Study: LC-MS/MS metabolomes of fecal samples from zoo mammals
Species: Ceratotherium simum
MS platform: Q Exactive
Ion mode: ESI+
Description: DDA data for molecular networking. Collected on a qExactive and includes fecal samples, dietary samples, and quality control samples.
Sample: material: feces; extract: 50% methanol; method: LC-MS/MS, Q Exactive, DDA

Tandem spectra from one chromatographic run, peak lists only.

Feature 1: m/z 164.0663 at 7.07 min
     peak_mz    abundance
     82.0137           21
    100.0243          100
    105.0335            7
    115.0866           18
    118.0348           34
    121.9573            4
    123.0402           19
    131.0017            3
    132.0490            3
    141.0507            6
    149.0122            9

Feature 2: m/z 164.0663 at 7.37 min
     peak_mz    abundance
     82.0137           19
    100.0243          100
    101.0252            2
    105.0333            8
    115.0865           10
    118.0348           32
    121.9575            2
    123.0404           21
    141.0506            8
    149.0118            5

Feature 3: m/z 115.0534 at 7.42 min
     peak_mz    abundance
     56.0498           12
     58.0654          100
     87.0916           63

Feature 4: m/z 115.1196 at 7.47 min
     peak_mz    abundance
     56.0498           13
     58.0654          100
     87.0917           64

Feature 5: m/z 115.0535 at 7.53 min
     peak_mz    abundance
     56.0498           13
     58.0654          100
     87.0916           68

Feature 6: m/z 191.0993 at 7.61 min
     peak_mz    abundance
    103.0363            3
    105.9628           71
    126.9718            5
    128.0193           14
    135.1165            5
    140.9514           15
    141.9596            6
    149.0234          100
    149.0820            3
    149.9310            4
    149.9526           23
    150.0265           26
    167.9632            7

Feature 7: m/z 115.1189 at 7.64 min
     peak_mz    abundance
     56.0498           13
     58.0654          100
     87.0916           62

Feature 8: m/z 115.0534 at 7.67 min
     peak_mz    abundance
     56.0498           14
     58.0654          100
     87.0916           64

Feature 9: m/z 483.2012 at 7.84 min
     peak_mz    abundance
    101.9245            5
    115.0866          100
    343.2235           12
    357.1474           40
    441.3334           29
    442.3370            9

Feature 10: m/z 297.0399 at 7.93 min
     peak_mz    abundance
    113.0709           73
    171.0215           46
    187.0164           31
    189.0319           27
    201.0717           20
    205.0267            6
    212.0474            8
    215.0112          100
    224.0878            4
    228.0195           32
    230.0350            5
    233.0217           48
    256.0380           13
    274.0247           16

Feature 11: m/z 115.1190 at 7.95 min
     peak_mz    abundance
     56.0498           12
     58.0654          100
     87.0916           63

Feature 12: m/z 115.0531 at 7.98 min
     peak_mz    abundance
     56.0498           13
     58.0654          100
     87.0916           70

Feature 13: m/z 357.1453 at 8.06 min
     peak_mz    abundance
     80.9477           19
    113.0709          100
    205.0618           17
    244.8921           16
    268.0343           20
    274.9032           18
    286.9427           18
    288.9578           17
    292.9117           61
    309.9006           19
    315.2298           96
    316.2323           20
    357.1483           33

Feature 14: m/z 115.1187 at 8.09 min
     peak_mz    abundance
     56.0498           13
     58.0654          100
     87.0916           67

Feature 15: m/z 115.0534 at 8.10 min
     peak_mz    abundance
     56.0498           13
     58.0654          100
     87.0916           62

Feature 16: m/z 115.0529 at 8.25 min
     peak_mz    abundance
     56.0497           14
     58.0654          100
     87.0916           66

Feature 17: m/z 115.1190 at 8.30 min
     peak_mz    abundance
     56.0498           14
     58.0654          100
     87.0916           66

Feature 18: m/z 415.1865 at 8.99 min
     peak_mz    abundance
     54.0578            3
     57.0701           26
     59.9905           16
     71.0620            4
    116.0528          100
    133.0241            3
    172.1152           93
    315.2264            4
    415.1893            7

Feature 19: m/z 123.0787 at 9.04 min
     peak_mz    abundance
     81.0447            5
     82.0525          100
    123.0789            7

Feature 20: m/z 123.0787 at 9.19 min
     peak_mz    abundance
     54.0342            3
     81.0448            7
     82.0525          100
     95.0602            2
    123.0789            5

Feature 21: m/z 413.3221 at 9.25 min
     peak_mz    abundance
    317.2795            1
    371.1624           20
    372.1661           14
    413.3235          100

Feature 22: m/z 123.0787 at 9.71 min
     peak_mz    abundance
     81.0446            4
     82.0525          100
     95.0602            2
    123.0788            4

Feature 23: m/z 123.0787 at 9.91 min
     peak_mz    abundance
     54.0342            2
     81.0447            7
     82.0525          100
     83.0604            2
     95.0604            3
    123.0788            5

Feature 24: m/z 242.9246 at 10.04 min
     peak_mz    abundance
     56.0497            3
     71.0856            4
    106.9504           32
    142.1588            3
    160.0743            4
    161.0821           44
    175.0977            5
    179.0929           21
    182.1936            3
    200.0929            4
    201.0975            3
    202.1086          100
    209.0843            3
    220.1191           26

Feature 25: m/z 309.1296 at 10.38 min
     peak_mz    abundance
     62.9972            2
     68.9898            2
     90.9765           22
    141.8965            2
    158.9639           11
    301.8614            2
    309.1302          100

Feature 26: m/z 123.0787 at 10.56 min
     peak_mz    abundance
     81.0448            5
     82.0525          100
     95.0606            3
    123.0801            7

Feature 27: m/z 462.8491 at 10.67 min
     peak_mz    abundance
     52.0400            4
     90.9766          100
     91.8779            5
    122.9243           11
    158.9642           56
    198.2287            7
    226.9520            7

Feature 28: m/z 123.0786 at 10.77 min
     peak_mz    abundance
     54.0342            3
     81.0447            6
     82.0525          100
     95.0603            2
    123.0788            5

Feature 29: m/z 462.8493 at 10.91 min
     peak_mz    abundance
     60.8901            4
     65.9879            3
     90.9766          100
    118.9144            4
    122.9245           11
    158.9639           47
    174.9349            4

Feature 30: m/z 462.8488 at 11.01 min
     peak_mz    abundance
     90.9766          100
    122.9247           11
    158.9644           50
    160.7958            5
    235.8069            6
    460.1678            5

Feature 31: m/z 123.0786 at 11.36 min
     peak_mz    abundance
     81.0447            6
     82.0525          100
     95.0603            3
    123.0788            5

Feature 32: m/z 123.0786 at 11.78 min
     peak_mz    abundance
     54.0342            2
     81.0447            6
     82.0525          100
     95.0602            3
    123.0787            5

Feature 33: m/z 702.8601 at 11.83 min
     peak_mz    abundance
     90.9766           17
    158.9640           34
    226.9512          100

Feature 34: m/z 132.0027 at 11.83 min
     peak_mz    abundance
     74.0600           11
     88.0041            3
     90.9766          100
     97.0093            5

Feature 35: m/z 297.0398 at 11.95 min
     peak_mz    abundance
     85.0760            3
    113.0708           66
    171.0213           52
    187.0162           34
    189.0319           26
    205.0268            8
    212.0476            9
    215.0110          100
    228.0195           22
    230.0350            4
    233.0215           46
    251.0351            3
    256.0373           13
    274.0245            9

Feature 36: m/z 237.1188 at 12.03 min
     peak_mz    abundance
    125.9644            5
    131.0013            3
    149.9613            3
    150.9899            4
    154.9668            5
    155.0662            4
    166.9855            3
    172.9774           16
    173.0771          100
    190.9886            3
    191.0875           61
    194.9797            2
    196.0930           14
    214.1033            9

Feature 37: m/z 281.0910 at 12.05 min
     peak_mz    abundance
     84.9595           19
    102.9700            3
    171.0437            2
    189.0543            4
    199.0386           45
    217.0491          100
    235.0596           10
    240.0650           12

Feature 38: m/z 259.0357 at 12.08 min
     peak_mz    abundance
    113.0709           54
    149.0120           17
    175.9993           11
    177.0068           28
    189.0168          100
    190.0183           11
    190.9967           15
    194.0098           11
    194.9103           11
    199.0375           11
    207.0268           25
    212.0326           11
    217.0495           34
    236.0204           10

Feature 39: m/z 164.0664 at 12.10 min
     peak_mz    abundance
     56.9650            2
     82.0138           39
    100.0243          100
    115.0866           23
    118.0349           27
    121.9575            6
    123.0401           15
    123.9549            2
    131.0016            7
    132.0492            3
    140.9721            2
    141.0511            6
    149.0121           11

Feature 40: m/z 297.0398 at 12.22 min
     peak_mz    abundance
    113.0709          100
    171.0213           50
    187.0162           34
    189.0320           27
    201.0718           63
    205.0267            9
    212.0478           10
    214.9749           20
    215.0111          100
    228.0195           50
    232.9856           13
    233.0215           46
    256.0376           11
    274.0249           24

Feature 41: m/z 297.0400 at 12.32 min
     peak_mz    abundance
    113.0709           93
    171.0215           58
    187.0163           36
    189.0320           30
    201.0719           39
    214.9754           21
    215.0111          100
    228.0196           45
    231.8993           43
    232.9006           16
    232.9855           15
    233.0217           48
    256.0377           14
    274.0244           19

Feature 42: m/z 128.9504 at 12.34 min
     peak_mz    abundance
     76.0016            3
     77.0009            6
     84.0149            4
     85.0068           85
     86.0063          100
     88.0757           16
     93.0202            3
     94.0120           21
     95.0116           15
     97.0151            8
    108.0228            7
    109.0223            5
    111.9683           52
    122.0192            5

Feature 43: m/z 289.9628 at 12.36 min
     peak_mz    abundance
    113.0710            6
    121.9661           21
    175.0656           13
    193.0763           90
    206.9801           46
    218.9267           20
    224.9274           16
    224.9902          100
    225.9931           17
    226.8976           12
    236.9375           17
    242.2468            6
    248.0063           16
    248.9360            5

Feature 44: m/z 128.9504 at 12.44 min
     peak_mz    abundance
     84.0150            6
     85.0068           78
     86.0063          100
     88.0757           15
     93.0203            4
     94.0121           20
     95.0115           24
     97.0152            5
    101.0711            3
    108.0228            5
    109.0222            5
    111.9683           54
    112.0996            4
    122.0193            6

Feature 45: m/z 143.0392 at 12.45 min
     peak_mz    abundance
     56.9651           11
     70.0126           14
     79.0178          100
     88.0230           81
     97.0076            4
     97.0284            5
    102.0130            2
    102.0338            3
    118.9674            2
    120.0235           34
    143.0396            2

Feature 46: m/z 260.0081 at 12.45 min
     peak_mz    abundance
    113.0709          100
    114.0790           20
    115.9794            2
    149.0121            4
    170.9851            4
    172.9521            5
    173.0008            6
    173.0236            5
    177.0070           10
    187.0165            5
    188.0242           20
    191.0116            4
    208.0142            5

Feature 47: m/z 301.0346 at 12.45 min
     peak_mz    abundance
    113.0709          100
    114.0789           28
    170.9849            6
    187.0165           24
    188.0242           32
    202.0033            6
    205.0271            6
    208.0139            6
    214.0039            5
    220.0145            5
    236.8769            6
    253.8801            7
    254.8876            6
    260.0086           16

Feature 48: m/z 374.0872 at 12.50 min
     peak_mz    abundance
    113.0709          100
    114.0787           32
    187.0163           97
    188.0242           35
    200.0242           10
    202.0036           15
    205.0268           34
    208.0144            9
    248.0447           10
    253.8805           61
    260.0088           63
    276.8964           10
    279.8959           41
    284.0919           16

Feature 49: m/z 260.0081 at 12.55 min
     peak_mz    abundance
    113.0709          100
    114.0788           21
    115.9795            4
    149.0123            5
    170.9855            3
    173.0008            6
    173.0233            3
    177.0071            8
    187.0165            6
    188.0240           19
    191.0112            6
    202.0035            4
    208.0143            4
    214.0033            4

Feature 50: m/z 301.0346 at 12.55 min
     peak_mz    abundance
    113.0709          100
    114.0788           29
    170.9846            4
    187.0164           26
    188.0242           29
    197.8904            6
    202.0039            6
    205.0270           11
    208.0136            6
    214.0038            5
    236.8778            9
    253.8803           10
    254.8873            9
    260.0086           14

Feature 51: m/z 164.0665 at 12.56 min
     peak_mz    abundance
     82.0137           22
    100.0242          100
    105.0334            4
    115.0865           15
    118.0348           33
    121.9578            7
    123.0401           15
    123.9547            4
    131.0013            3
    132.0496            2
    140.9723            3
    141.0507            6
    149.0121            6

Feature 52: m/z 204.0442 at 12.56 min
     peak_mz    abundance
    111.9682            7
    113.9637            6
    121.9578           33
    133.0077            5
    139.9681            6
    139.9819            5
    145.0075           36
    151.0181            9
    160.0566            4
    163.0179          100
    181.0286           48
    186.0342            4
    192.1160            9
    204.0447            4

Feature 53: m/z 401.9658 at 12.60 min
     peak_mz    abundance
    113.0711           14
    171.0210           18
    182.9860            2
    187.0165           16
    189.0320           14
    205.0267            3
    215.0112          100
    233.0219           54
    252.9087            2
    256.0376           12
    264.8717            9
    282.8830            5
    304.9510           15
    308.8088            5

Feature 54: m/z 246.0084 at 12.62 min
     peak_mz    abundance
    113.0708            8
    128.9508            7
    146.9610            6
    176.9719           36
    186.0085           27
    193.0029           18
    194.9826           12
    203.9038           15
    204.0189           20
    204.9827           37
    222.0298           15
    222.9929          100
    223.0662           12
    246.0091           10

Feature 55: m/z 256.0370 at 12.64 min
     peak_mz    abundance
     85.0760            4
    113.0709           67
    171.0214          100
    173.0011            4
    187.0163           57
    189.0320           51
    205.0268           14
    212.0479            7
    215.0111           54
    233.0217           29
    256.0382            3

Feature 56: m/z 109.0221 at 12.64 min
     peak_mz    abundance
     63.0902            6
     86.0063          100
     87.0040           40
     95.0118            7

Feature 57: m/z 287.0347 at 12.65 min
     peak_mz    abundance
    113.0709            2
    204.9824           43
    222.8990            2
    222.9929          100
    246.0088           11

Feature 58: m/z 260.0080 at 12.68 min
     peak_mz    abundance
    113.0709          100
    114.0789           21
    115.9792            3
    149.0125            5
    170.9850            5
    173.0005            6
    177.0069            7
    187.0160            7
    188.0242           21
    191.0118            6
    196.9329            3
    202.0032            4
    208.0136            4
    215.0114            3

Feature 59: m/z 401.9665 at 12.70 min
     peak_mz    abundance
    113.0709           20
    171.0214           22
    187.0162           15
    189.0319           12
    205.0274            4
    212.0479            3
    215.0111          100
    233.0217           51
    256.0376           10
    264.8721            9
    282.8829            5
    304.9507            4
    308.8077            6

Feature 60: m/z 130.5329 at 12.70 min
     peak_mz    abundance
     77.9986            7
     86.0062            3
     87.0038          100
     96.0090           10
     99.0133            3
    110.0198            3
    111.9681            2
    113.9635           54

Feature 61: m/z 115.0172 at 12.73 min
     peak_mz    abundance
     56.0498           14
     58.0654          100
     87.0916           63

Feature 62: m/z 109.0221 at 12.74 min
     peak_mz    abundance
     86.0064           79
     87.0040          100
     95.0116           23
     96.0089           17

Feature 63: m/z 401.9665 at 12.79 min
     peak_mz    abundance
    113.0709           18
    171.0215           19
    187.0164           15
    189.0319           11
    205.0272            4
    215.0112          100
    233.0217           52
    254.8885            2
    256.0373            9
    264.8726            8
    282.8838            6
    304.9514            4
    308.8069            3
    336.8021            2

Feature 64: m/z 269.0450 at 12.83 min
     peak_mz    abundance
    113.0709           20
    173.0004            3
    187.0163          100
    205.0270           35
    213.8857            2
    228.0418            7

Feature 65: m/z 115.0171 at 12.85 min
     peak_mz    abundance
     56.0498           13
     58.0654          100
     71.0291            3
     87.0916           68

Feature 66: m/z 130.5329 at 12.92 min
     peak_mz    abundance
     77.9986            7
     86.0062            3
     87.0038          100
     96.0091           10
     99.0134            3
    110.0198            3
    113.9635           53

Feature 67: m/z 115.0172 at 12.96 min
     peak_mz    abundance
     56.0498           14
     58.0654          100
     71.0291            3
     87.0916           66

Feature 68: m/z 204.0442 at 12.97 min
     peak_mz    abundance
     97.0074            2
    111.9683            4
    113.9637            4
    121.9576           23
    133.0073            4
    139.9819           36
    145.0075           36
    151.0182            9
    162.0308            3
    163.0178          100
    181.0285           46
    186.0335            4
    204.0449            3

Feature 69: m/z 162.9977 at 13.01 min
     peak_mz    abundance
     80.9312            5
     80.9449            9
     97.0076            4
     98.9556            3
    105.0335           33
    116.9661           18
    121.0945            7
    121.9578           70
    137.0386            3
    138.9858            5
    139.9820          100
    140.0297            8
    145.0076           11
    151.0183            5

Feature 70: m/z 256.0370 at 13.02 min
     peak_mz    abundance
     85.0760            5
    113.0708           86
    155.9746            3
    171.0213          100
    173.0006            4
    187.0162           70
    189.0319           65
    205.0268           17
    212.0478            8
    215.0110           67
    228.0439            2
    233.0217           36
    256.0374            4

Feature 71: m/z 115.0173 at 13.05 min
     peak_mz    abundance
     56.0498           14
     58.0654          100
     71.0291            3
     87.0916           64

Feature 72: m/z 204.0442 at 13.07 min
     peak_mz    abundance
     97.0076            2
    111.9682            2
    113.9636            3
    121.9578           18
    125.0022            2
    133.0076            5
    139.9820           37
    145.0075           36
    151.0182            8
    162.0307            3
    163.0179          100
    181.0286           45
    186.0341            2
    204.0447            2

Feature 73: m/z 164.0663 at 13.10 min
     peak_mz    abundance
     82.0137           19
    100.0242          100
    105.0335            5
    115.0866           15
    116.9661            3
    118.0348           33
    121.9578            8
    123.0402           13
    123.9548            5
    132.0493            3
    139.9820           14
    140.9825            3
    141.0507            5
    149.0121            8

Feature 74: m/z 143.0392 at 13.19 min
     peak_mz    abundance
     56.9651            6
     60.9867            2
     70.0126            8
     78.9969            4
     79.0178           55
     88.0231           48
     97.0075           11
     97.0283            4
    102.0130            6
    118.9676            3
    120.0235          100
    143.0398            4

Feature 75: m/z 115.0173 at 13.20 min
     peak_mz    abundance
     56.0498           14
     58.0654          100
     71.0291            4
     87.0916           70

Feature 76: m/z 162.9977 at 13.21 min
     peak_mz    abundance
     80.9314            4
     80.9450           10
     97.0077            3
     98.9555            3
    105.0335           23
    116.9661           20
    121.0943            3
    121.9578           52
    133.0076            3
    138.9855            4
    139.9820          100
    140.0300            7
    145.0076           11
    151.0183            6

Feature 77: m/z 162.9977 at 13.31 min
     peak_mz    abundance
     80.9312            4
     80.9449            9
     97.0075            4
     98.9555            3
    105.0334           26
    116.9661           17
    121.9578           50
    133.0075            3
    137.0389            2
    138.9857            4
    139.9820          100
    140.0296            4
    145.0076           10
    151.0180            6

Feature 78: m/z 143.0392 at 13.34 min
     peak_mz    abundance
     56.9651            4
     60.9867            2
     70.0125            3
     78.9970            4
     79.0178           34
     88.0231           33
     97.0076           10
     97.0282            3
    102.0129            6
    118.9677            3
    120.0235          100
    143.0397            4

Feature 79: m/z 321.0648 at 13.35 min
     peak_mz    abundance
    199.0082            9
    224.9269           21
    227.0695            6
    228.9692           12
    229.0181          100
    246.8565           11
    246.9798           41
    250.9427           12
    256.8416           30
    274.8516           61
    280.9535            6

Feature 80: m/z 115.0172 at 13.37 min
     peak_mz    abundance
     56.0498           14
     58.0654          100
     71.0290            4
     87.0916           66

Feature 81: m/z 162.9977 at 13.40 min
     peak_mz    abundance
     80.9313            4
     80.9450            9
     97.0075            4
     98.9554            3
    105.0334           24
    116.9661           19
    121.9578           51
    133.0072            3
    135.0230            2
    138.9859            5
    139.9820          100
    140.0297            4
    145.0074           14
    151.0181            7

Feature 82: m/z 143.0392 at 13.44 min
     peak_mz    abundance
     56.9651            2
     60.9866            2
     70.0126            3
     78.9970            5
     79.0178           22
     88.0231           21
     97.0075           11
    102.0129            7
    118.9676            3
    120.0235          100
    143.0396            3

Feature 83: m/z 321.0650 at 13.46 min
     peak_mz    abundance
     68.0002            3
     89.0330            4
    144.1268            4
    149.0125            5
    199.0084            7
    211.0080           19
    224.9279           23
    228.9685           31
    229.0182          100
    246.9790           52
    256.8413            7
    274.8520           30
    280.9542           15

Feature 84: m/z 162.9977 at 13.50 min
     peak_mz    abundance
     80.9321            4
     80.9458            9
     97.0076            6
     98.9556            4
    105.0334           25
    116.9661           18
    121.9578           52
    133.0074            5
    137.0390            3
    138.9860            5
    139.9820          100
    140.0296            5
    145.0076           15
    151.0181            8

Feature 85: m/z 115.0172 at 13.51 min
     peak_mz    abundance
     56.0498           13
     58.0654          100
     71.0291            5
     87.0916           65

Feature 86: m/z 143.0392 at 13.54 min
     peak_mz    abundance
     60.9866            2
     78.9969            4
     79.0178           16
     88.0231           14
     97.0075           10
    102.0129            7
    118.9678            3
    120.0235          100
    143.0401            3

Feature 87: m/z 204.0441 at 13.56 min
     peak_mz    abundance
    121.9578           11
    133.0076            5
    139.9821           30
    145.0075           35
    151.0181            9
    162.0314            4
    163.0178          100
    181.0286           46

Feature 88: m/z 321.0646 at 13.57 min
     peak_mz    abundance
    149.0120            7
    199.0072            7
    211.0086            6
    220.1541            3
    224.9262           15
    228.9688           62
    229.0181          100
    232.9382            4
    246.9793           58
    256.8402            5
    260.8487            4
    274.8519           23
    280.9539            4

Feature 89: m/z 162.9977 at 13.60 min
     peak_mz    abundance
     80.9313            4
     80.9450            8
     97.0075            8
     98.9550            3
    105.0334           35
    116.9661           18
    121.9578           65
    133.0074            5
    137.0389            3
    138.9856            4
    139.9820          100
    140.0300            4
    145.0076           18
    151.0180            9

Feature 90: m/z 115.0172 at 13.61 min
     peak_mz    abundance
     56.0498           13
     58.0654          100
     71.0290            4
     87.0916           66

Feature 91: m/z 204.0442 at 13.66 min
     peak_mz    abundance
    121.9577            9
    133.0076            4
    139.9820           19
    145.0075           30
    151.0181            9
    162.0306            4
    163.0178          100
    181.0285           48
    186.0340            2
